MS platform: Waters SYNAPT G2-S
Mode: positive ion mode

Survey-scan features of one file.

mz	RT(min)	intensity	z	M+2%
132.015	0.21	1.1e3	-	-
550.610	0.21	8.9e2	-	-
347.166	0.42	9.1e2	-	-
136.009	0.42	8.3e2	-	-
351.097	0.58	7.8e2	-	-
161.047	0.60	8.7e2	-	-
237.054	0.64	1.2e3	-	-
130.132	0.65	9.6e2	-	-
246.071	0.65	7.5e2	-	-
132.016	0.83	7.6e2	-	-
237.057	1.00	7.9e2	-	-
132.016	1.11	7.5e2	-	-
255.221	1.22	8.8e2	-	-
668.233	1.24	7.5e2	-	-
655.219	1.28	1.2e3	-	-
178.055	1.28	8.0e2	-	-
377.206	1.29	7.6e2	-	-
154.979	1.34	8.2e2	-	-
332.319	1.45	4.6e3	1	-
304.289	1.45	1.1e3	-	-
360.349	1.45	8.9e2	1	-
143.584	1.45	7.4e2	-	-
434.287	1.46	1.8e3	1	-
376.285	1.46	1.2e3	1	-
135.071	1.56	8.3e2	-	-
238.115	1.58	1.8e3	1	-
443.160	1.64	1.4e3	-	-
655.219	1.67	1.1e3	-	-
237.052	1.73	1.7e3	-	-
351.098	1.73	8.8e2	-	-
866.267	1.74	8.7e2	-	-
237.050	1.80	1.2e3	-	-
550.599	1.80	8.5e2	-	-
87.092	1.86	8.3e2	-	-
353.095	1.89	1.1e3	-	-
866.277	1.90	9.9e2	1	-
126.101	1.90	9.6e2	-	-
663.422	1.99	5.6e4	-	-
329.202	1.99	2.0e4	-	-
537.371	1.99	1.6e4	-	-
602.453	1.99	5.1e3	1	-
88.075	1.99	1.7e3	-	-
531.384	2.03	2.3e4	-	-
272.285	2.03	1.9e3	-	-
244.255	2.08	4.5e3	-	-
288.280	2.15	2.6e3	-	-
145.029	2.18	7.4e2	-	-
179.059	2.19	1.1e3	-	-
293.041	2.19	8.0e2	-	-
192.070	2.19	7.3e2	-	-
101.004	2.19	7.3e2	-	-
237.051	2.22	1.7e3	-	-
656.218	2.22	7.9e2	-	-
443.161	2.25	1.2e3	-	-
415.195	2.31	1.6e4	1	-
119.084	2.31	5.0e3	-	-
473.244	2.31	4.0e3	-	-
437.176	2.31	1.4e3	-	-
79.054	2.40	8.4e2	-	-
199.003	2.41	1.1e3	-	-
233.077	2.41	7.7e2	-	-
237.059	2.42	8.3e2	-	-
151.028	2.46	7.5e2	-	-
132.014	2.46	8.6e2	-	-
866.279	2.47	1.0e3	1	-
550.607	2.47	8.4e2	-	-
237.053	2.48	1.6e3	-	-
447.113	2.48	1.1e3	-	-
136.009	2.58	8.8e2	-	-
244.113	2.58	1.3e3	-	-
281.143	2.58	1.0e3	-	-
301.274	2.63	3.2e3	-	-
240.225	2.63	2.5e3	1	-
304.274	2.63	2.0e3	-	-
329.304	2.63	2.0e3	-	-
429.103	2.63	1.4e3	-	-
313.027	2.63	1.3e3	-	-
113.106	2.63	1.3e3	-	-
130.132	2.63	1.2e3	-	-
233.239	2.63	1.2e3	-	-
331.229	2.63	1.2e3	-	-
214.196	2.63	9.8e2	-	-
173.172	2.63	9.0e2	-	-
177.602	2.63	8.2e2	-	-
268.254	2.66	1.5e3	-	-
665.550	2.69	9.0e2	1	-
447.114	2.79	2.4e3	1	12
235.054	2.80	1.1e5	1	3
249.069	2.80	4.7e4	1	4
251.027	2.80	2.9e3	-	-
429.104	2.80	1.7e3	1	-
313.027	2.80	1.6e3	-	-
212.181	2.80	1.3e3	-	-
411.095	2.80	1.1e3	-	-
343.283	2.80	1.1e3	-	-
265.042	2.80	1.1e3	-	-
456.170	2.80	8.9e2	-	-
219.080	2.80	7.4e2	-	-
217.044	2.82	2.1e3	-	-
334.167	2.82	1.7e3	-	-
320.153	2.82	1.5e3	-	-
347.168	2.82	1.5e3	-	-
130.132	2.82	1.2e3	-	-
147.157	2.82	9.3e2	-	-
377.206	2.82	7.7e2	-	-
485.199	2.84	9.6e2	-	-
214.197	2.87	9.3e2	-	-
261.052	2.89	2.3e4	-	-
129.034	2.89	2.5e3	-	-
350.102	2.89	2.2e3	-	-
335.085	2.89	4.4e4	1	2
263.051	2.89	2.0e3	-	-
161.048	2.89	1.0e3	-	-
165.105	2.89	9.4e2	-	-
550.602	2.89	8.7e2	-	-
150.109	2.90	1.5e3	-	-
237.059	2.90	1.0e3	-	-
293.041	2.90	8.0e2	1	-
184.988	2.91	1.3e3	-	-
136.010	2.91	8.7e2	-	-
351.097	2.93	9.1e2	-	-
150.024	2.93	9.4e2	-	-
132.014	2.93	9.2e2	-	-
115.019	2.98	3.1e3	-	-
101.004	2.98	1.1e3	-	-
145.029	2.98	9.9e2	-	-
866.280	3.07	1.1e3	-	-
161.041	3.10	2.7e3	-	-
136.008	3.10	8.1e2	-	-
237.051	3.13	2.0e3	-	-
324.180	3.13	9.4e2	-	-
168.995	3.13	9.4e2	-	-
107.015	3.15	2.6e3	1	-
132.015	3.30	9.2e2	-	-
295.122	3.30	1.3e3	-	-
251.066	3.30	9.4e2	-	-
351.096	3.35	7.4e2	-	-
284.321	3.36	1.2e3	-	-
295.123	3.36	9.6e2	-	-
550.604	3.45	1.1e3	-	-
443.160	3.53	1.5e3	-	-
161.048	3.71	1.1e3	-	-
77.005	3.83	1.1e3	-	-
117.035	3.83	8.0e2	-	-
866.285	3.83	7.7e2	-	-
150.109	3.84	2.0e3	1	-
135.071	3.91	7.3e2	-	-
389.207	4.00	7.8e2	-	-
377.206	4.03	7.6e2	-	-
199.003	4.04	9.8e2	-	-
150.026	4.04	9.3e2	-	-
177.053	4.10	5.0e3	-	-
654.218	4.10	2.9e3	1	-
668.230	4.24	7.8e2	-	-
192.070	4.25	7.5e2	-	-
178.055	4.26	7.9e2	-	-
230.098	4.26	4.5e3	-	-
134.024	4.27	1.9e3	-	-
88.075	4.32	8.1e2	-	-
668.233	4.42	9.0e2	-	-
199.004	4.47	1.1e3	-	-
132.014	4.49	8.8e2	-	-
295.123	4.52	8.3e2	-	-
395.049	4.66	7.5e2	-	-
237.056	4.66	1.1e3	-	-
866.277	4.69	1.1e3	-	-
244.113	4.72	1.2e3	-	-
456.174	4.73	1.6e3	1	-
132.015	4.88	7.9e2	-	-
161.059	4.89	7.6e2	-	-
134.024	4.90	1.4e3	-	-
233.076	4.95	8.2e2	-	-
150.024	4.95	8.0e2	-	-
62.990	4.95	7.5e2	-	-
351.099	4.95	9.9e2	-	-
148.039	5.12	1.0e3	-	-
442.159	5.13	5.2e3	-	-
240.223	5.13	9.0e2	-	-
136.009	5.13	7.9e2	-	-
145.029	5.14	9.8e2	-	-
154.979	5.14	7.8e2	-	-
237.053	5.30	2.4e3	1	-
866.279	5.39	1.1e3	-	-
135.570	5.40	9.6e2	-	-
113.004	5.41	2.4e3	-	-
120.010	5.41	7.4e2	-	-
295.122	5.41	1.3e3	-	-
333.322	5.41	7.6e2	-	-
668.232	5.54	9.1e2	-	-
178.055	5.58	7.8e2	-	-
150.025	5.62	1.0e3	-	-
136.009	5.63	1.0e3	-	-
407.215	5.63	7.3e2	-	-
182.186	5.63	1.1e3	-	-
192.072	5.63	8.5e2	-	-
389.206	5.63	8.2e2	-	-
111.090	5.69	1.8e3	-	-
381.125	5.79	2.1e3	-	-
212.181	5.79	1.5e3	-	-
134.025	5.79	1.5e3	-	-
184.988	5.79	1.4e3	-	-
161.048	5.79	8.5e2	-	-
363.192	5.79	8.4e2	-	-
79.054	5.79	8.0e2	-	-
154.979	5.79	7.9e2	-	-
665.548	5.80	1.1e3	-	-
192.070	5.80	8.3e2	-	-
165.105	5.85	1.2e3	-	-
348.181	5.85	7.6e2	-	-
351.100	5.85	8.8e2	-	-
349.100	5.86	8.8e3	-	-
262.054	5.86	4.1e3	-	-
337.084	5.86	3.9e3	-	-
251.065	5.86	1.5e3	-	-
251.068	5.86	1.7e3	-	-
214.196	5.86	1.6e3	-	-
132.015	5.86	9.7e2	-	-
104.117	5.86	7.5e2	-	-
126.100	5.98	1.1e3	-	-
251.072	6.01	7.9e2	-	-
176.069	6.03	2.3e3	-	-
121.030	6.03	7.4e2	-	-
273.138	6.03	2.0e3	-	-
347.169	6.03	1.6e3	-	-
255.129	6.03	4.0e3	-	-
231.059	6.03	8.7e2	-	-
463.086	6.07	7.6e2	-	-
324.183	6.07	2.5e3	-	-
322.168	6.07	2.3e3	-	-
313.027	6.07	1.9e3	-	-
691.564	6.07	1.4e3	-	-
240.224	6.07	1.3e3	-	-
128.116	6.07	9.3e2	-	-
361.175	6.07	8.3e2	-	-
351.101	6.07	7.8e2	-	-
666.556	6.07	7.3e2	-	-
219.007	6.08	1.8e3	-	-
411.094	6.08	1.7e3	-	-
194.972	6.08	8.2e2	-	-
447.114	6.08	2.4e3	-	-
320.152	6.08	2.0e3	-	-
281.143	6.08	1.4e3	-	-
87.091	6.08	1.3e3	-	-
456.174	6.08	1.2e3	-	-
233.238	6.08	1.0e3	-	-
256.130	6.08	7.4e2	-	-
251.027	6.09	3.2e3	1	-
263.097	6.09	2.6e3	-	-
338.161	6.09	1.6e3	-	-
134.024	6.09	1.4e3	1	-
171.156	6.09	3.1e3	-	-
279.128	6.09	2.6e3	-	-
298.168	6.09	1.1e3	-	-
485.198	6.09	8.8e2	1	-
170.974	6.11	1.0e3	-	-
136.009	6.11	1.0e3	-	-
255.221	6.11	9.6e2	-	-
130.132	6.15	1.2e3	-	-
354.156	6.15	8.4e2	-	-
353.095	6.25	1.2e3	-	-
190.197	6.26	1.8e3	-	-
443.118	6.26	9.6e2	-	-
235.054	6.26	1.4e5	1	-
249.069	6.26	5.0e4	1	4
212.089	6.26	5.2e3	-	-
429.104	6.26	3.0e3	1	-
169.140	6.26	2.2e3	-	-
297.137	6.26	1.8e3	-	-
113.106	6.26	1.3e3	-	-
332.150	6.26	1.1e3	-	-
365.207	6.26	8.4e2	-	-
147.157	6.28	1.3e3	-	-
461.128	6.28	7.5e2	-	-
263.054	6.31	9.5e2	-	-
659.173	6.31	9.2e2	-	-
655.219	6.31	9.0e2	-	-
377.207	6.40	1.1e3	-	-
666.555	6.40	1.0e3	-	-
691.567	6.45	1.1e3	1	-
217.044	6.45	2.1e3	-	-
237.052	6.47	4.7e3	1	-
665.552	6.48	1.9e3	-	-
265.042	6.48	1.3e3	-	-
231.059	6.48	8.0e2	-	-
364.176	6.49	1.9e3	-	-
332.152	6.54	7.6e2	-	-
219.080	6.59	1.1e3	-	-
205.083	6.70	7.9e2	-	-
136.010	6.72	1.2e3	-	-
411.096	6.90	7.6e2	-	-
322.168	6.91	1.2e3	-	-
150.025	7.13	8.0e2	-	-
337.088	7.14	8.5e2	1	-
237.052	7.15	1.4e3	-	-
347.166	7.20	1.1e3	-	-
161.048	7.32	7.6e2	-	-
192.070	7.37	8.5e2	-	-
237.052	7.38	1.2e3	1	-
337.080	7.42	7.3e2	-	-
313.027	7.43	8.1e2	-	-
192.070	7.43	7.9e2	-	-
136.009	7.44	9.3e2	-	-
237.051	7.44	1.4e3	-	-
104.999	7.58	1.2e3	-	-
132.013	7.58	9.9e2	-	-
337.080	7.75	8.8e2	1	-
214.196	7.82	8.8e2	-	-
136.008	7.82	7.8e2	-	-
665.552	7.90	8.5e2	1	-
348.165	7.90	7.5e2	-	-
111.090	7.99	8.6e2	-	-
150.024	8.05	7.6e2	-	-
250.071	8.06	1.3e3	1	-
129.034	8.09	1.5e3	1	-
134.025	8.09	8.0e2	-	-
161.058	8.09	7.6e2	-	-
337.085	8.09	1.4e3	-	-
347.169	8.10	1.8e3	-	-
147.044	8.10	9.7e2	-	-
205.083	8.11	8.3e2	-	-
389.209	8.24	8.2e2	-	-
134.025	8.27	8.3e2	-	-
337.088	8.29	1.4e3	-	-
136.010	8.31	8.9e2	-	-
350.102	8.34	1.3e3	-	-
348.163	8.34	8.1e2	-	-
192.071	8.34	7.9e2	-	-
322.171	8.41	7.4e2	-	-
347.173	8.48	1.2e3	1	14
252.108	8.60	7.6e2	-	-
337.086	8.62	1.5e3	-	-
214.196	8.66	1.0e3	-	-
87.091	8.74	1.1e3	-	-
161.048	8.74	9.2e2	-	-
417.049	8.77	1.1e3	-	-
214.198	8.85	1.0e3	-	-
237.051	8.86	9.9e2	-	-
334.167	8.91	1.1e3	-	-
101.004	8.91	7.8e2	-	-
250.071	8.92	9.3e2	-	-
381.124	8.93	1.2e3	-	-
161.047	8.99	1.0e3	-	-
364.176	9.00	1.6e3	-	-
132.014	9.00	9.6e2	-	-
251.029	9.09	9.8e2	-	-
214.196	9.13	1.5e3	-	-
365.208	9.18	8.5e2	-	-
350.102	9.21	1.2e3	1	-
279.128	9.21	2.5e3	-	-
263.051	9.21	9.7e2	-	-
417.050	9.21	7.8e2	-	-
134.025	9.21	9.8e2	-	-
136.009	9.27	1.1e3	-	-
238.018	9.28	7.4e2	-	-
337.084	9.34	2.1e3	-	-
237.052	9.37	9.0e2	-	-
257.236	9.39	1.3e3	-	-
365.204	9.39	8.0e2	-	-
377.206	9.39	7.5e2	-	-
389.206	9.44	7.6e2	-	-
101.004	9.52	7.6e2	-	-
256.131	9.59	8.3e2	-	-
263.097	9.60	2.1e3	-	-
320.152	9.60	2.0e3	-	-
250.071	9.60	1.0e3	-	-
137.005	9.64	8.6e2	-	-
389.206	9.66	9.3e2	-	-
297.137	9.67	2.7e3	-	-
300.276	9.72	1.1e3	1	-
79.054	9.82	8.1e2	-	-
300.277	9.87	1.5e3	-	-
238.018	9.88	7.8e2	-	-
147.044	9.89	1.0e3	-	-
161.048	9.89	9.2e2	-	-
377.208	9.89	7.7e2	-	-
337.084	10.02	2.5e3	-	-
107.015	10.02	1.0e3	-	-
363.189	10.02	9.0e2	1	-
407.215	10.06	8.7e2	-	-
381.201	10.08	1.5e3	-	-
368.226	10.09	8.0e2	-	-
340.177	10.09	1.4e3	1	-
322.168	10.10	3.0e3	-	-
103.020	10.10	1.9e3	-	-
173.059	10.23	9.0e2	-	-
354.156	10.26	7.3e2	-	-
363.192	10.27	1.2e3	-	-
263.050	10.27	1.1e3	-	-
282.144	10.27	8.3e2	-	-
161.041	10.28	3.1e3	-	-
377.206	10.28	8.6e2	-	-
129.034	10.31	2.3e3	1	-
113.004	10.31	2.1e3	-	-
101.004	10.31	9.3e2	-	-
132.015	10.31	9.2e2	-	-
247.670	10.31	8.2e2	-	-
237.052	10.31	7.7e2	-	-
383.217	10.32	1.4e3	-	-
338.162	10.32	1.3e3	1	-
147.157	10.36	2.9e3	-	-
